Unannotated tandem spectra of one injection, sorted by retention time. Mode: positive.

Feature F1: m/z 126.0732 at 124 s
major, >10%	56.9650,71.9519,84.9596,93.0366,102.9701,120.9807

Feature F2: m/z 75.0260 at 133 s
major, >10%	54.4204,56.0500,56.0581,56.9651,57.0339,62.9899,67.4666

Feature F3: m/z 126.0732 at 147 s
major, >10%	56.9651,71.9518,84.9596,93.0366,102.9702,120.9808

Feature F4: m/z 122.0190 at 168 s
major, >10%	56.9651,79.0179,88.0232,97.0076,122.0196
minor, <10%	63.9425,79.0542,95.0491,116.9661

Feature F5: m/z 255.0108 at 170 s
major, >10%	56.9651,231.9951,250.0056
minor, <10%	51.0233,74.9753,95.0492,158.0268,251.0080,255.0105

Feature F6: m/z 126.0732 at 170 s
major, >10%	56.9651,71.9520,84.9596,93.0366,102.9702,120.9807

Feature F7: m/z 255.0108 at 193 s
major, >10%	56.9651,231.9948,250.0055
minor, <10%	51.0233,55.9347,73.9913,74.9753,95.0492,158.0270,255.0124

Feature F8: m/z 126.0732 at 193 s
major, >10%	56.9651,84.9597,93.0366,102.9702,120.9809
minor, <10%	71.9519

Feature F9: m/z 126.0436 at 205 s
major, >10%	56.9651,71.9519,84.9596,93.0365,102.9702,120.9808

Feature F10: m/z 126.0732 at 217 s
major, >10%	56.9651,71.9519,84.9596,93.0366,102.9702,120.9808

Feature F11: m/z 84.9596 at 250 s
major, >10%	56.9651,71.9520,84.9597
minor, <10%	53.0025

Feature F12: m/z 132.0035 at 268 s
major, >10%	55.9347,56.9650,71.9294,72.9371,86.0963,90.9478,97.0076,99.0035,108.9579,113.9637,122.0193
minor, <10%	88.0216,90.9029

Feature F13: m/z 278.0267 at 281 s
major, >10%	56.9650,231.9950,250.0053
minor, <10%	73.9914,236.0704,255.0114

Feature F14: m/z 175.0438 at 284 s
major, >10%	55.9347,56.9651,97.0076
minor, <10%	51.0233,53.0025,91.0543,98.0116,125.0028,146.0408

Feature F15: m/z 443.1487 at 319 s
major, >10%	443.1504
minor, <10%	113.0815,158.9719,192.0514,221.2041,385.1454,434.4206

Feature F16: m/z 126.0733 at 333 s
major, >10%	56.9651,71.9519,84.9596,93.0366,102.9702,120.9809
minor, <10%	75.0261,79.0208

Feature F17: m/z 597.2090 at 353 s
major, >10%	62.9819,118.9714,597.2101
minor, <10%	61.9741,67.0112,77.0969,77.9687,91.9219,103.9844,107.0078,147.0026,151.0337,162.9975,191.0283,207.0242,216.0905,277.2206,335.7595,359.6590,590.8371

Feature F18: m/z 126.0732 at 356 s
major, >10%	56.9651,71.9519,84.9596,93.0366,102.9702,120.9808
minor, <10%	75.0261,79.0210,126.0732

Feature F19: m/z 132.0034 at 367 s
major, >10%	55.9347,56.9651,72.9370,86.0963,88.0214,90.9476,97.0075,99.0032,122.0191
minor, <10%	58.0737,90.8914,113.9639

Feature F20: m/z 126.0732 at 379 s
major, >10%	56.9651,71.9519,75.0261,84.9596,93.0366,102.9702
minor, <10%	79.0211,120.9808,126.0733

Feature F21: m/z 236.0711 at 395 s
major, >10%	56.9650,231.9943,236.0719
minor, <10%	73.9915

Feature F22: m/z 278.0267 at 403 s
major, >10%	56.9650,231.9944,236.0708,250.0053
minor, <10%	91.9237,255.0110

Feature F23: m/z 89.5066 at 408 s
major, >10%	55.9347,56.9651,72.9372

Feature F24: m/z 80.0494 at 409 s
major, >10%	53.0025,56.9651,80.0493

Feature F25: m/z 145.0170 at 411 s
major, >10%	56.9651,62.9292,84.9597,97.0077,121.9660,122.0192
minor, <10%	60.0446,99.0804,102.9701,119.0015

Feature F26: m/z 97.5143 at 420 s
major, >10%	55.9347,56.9651,72.9372
minor, <10%	90.9477

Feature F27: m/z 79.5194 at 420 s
major, >10%	53.0025,56.9650

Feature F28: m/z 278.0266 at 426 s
major, >10%	56.9650,231.9946,250.0058
minor, <10%	73.9914,91.9233,236.0714,255.0105

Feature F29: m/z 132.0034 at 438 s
major, >10%	55.9347,56.9649,72.9370,86.0964,90.9475,97.0076,99.0033,122.0191
minor, <10%	78.0385

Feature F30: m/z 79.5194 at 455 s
major, >10%	53.0025,56.9651
minor, <10%	63.9980

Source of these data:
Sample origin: Homo sapiens
MS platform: Q Exactive
This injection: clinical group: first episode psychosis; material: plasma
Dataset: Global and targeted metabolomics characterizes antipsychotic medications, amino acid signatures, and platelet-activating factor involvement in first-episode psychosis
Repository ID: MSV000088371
